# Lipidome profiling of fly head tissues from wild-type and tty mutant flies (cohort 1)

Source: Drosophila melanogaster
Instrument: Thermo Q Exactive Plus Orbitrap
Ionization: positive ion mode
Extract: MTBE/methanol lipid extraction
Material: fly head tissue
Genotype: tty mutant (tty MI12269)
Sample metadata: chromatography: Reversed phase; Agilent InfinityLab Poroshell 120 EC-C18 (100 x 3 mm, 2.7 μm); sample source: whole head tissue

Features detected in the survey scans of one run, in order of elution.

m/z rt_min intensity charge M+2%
551.551 14.12 6.6e4 - -
668.675 14.13 1.7e5 - -
700.572 14.13 8.6e4 - -
520.436 14.13 6.4e4 - -
523.472 14.14 3.8e5 - -
653.656 14.14 3.2e5 - -
777.619 14.14 3.1e5 - -
590.539 14.14 2.9e5 - -
704.524 14.14 2.2e5 - -
588.533 14.14 1.7e5 - -
589.543 14.14 1.5e5 - -
560.540 14.14 1.5e5 - -
731.200 14.14 1.4e5 1 -
606.526 14.14 1.1e5 - -
610.505 14.14 1.1e5 - -
593.570 14.14 1.1e5 - -
479.482 14.14 8.2e4 - -
789.547 14.15 1.2e5 - -
740.575 14.15 8.0e4 - -
339.289 14.15 5.0e5 - -
818.683 14.15 3.7e5 - -
692.559 14.15 3.3e5 - -
775.632 14.15 1.3e5 - -
589.522 14.15 1.0e5 - -
617.514 14.15 9.2e4 - -
590.559 14.16 4.7e5 1 -
612.557 14.16 3.4e5 - -
817.642 14.16 1.0e5 - -
493.498 14.16 6.8e4 - -
307.248 14.17 1.4e5 - -
590.527 14.17 1.1e5 1 -
589.539 14.19 4.3e5 - -
592.567 14.19 2.8e5 - -
848.692 14.19 2.1e5 - -
819.686 14.19 1.5e5 - -
626.536 14.19 1.3e5 - -
729.943 14.19 1.1e5 - -
803.663 14.19 9.3e4 - -
696.519 14.19 8.5e4 - -
656.582 14.19 6.9e4 - -
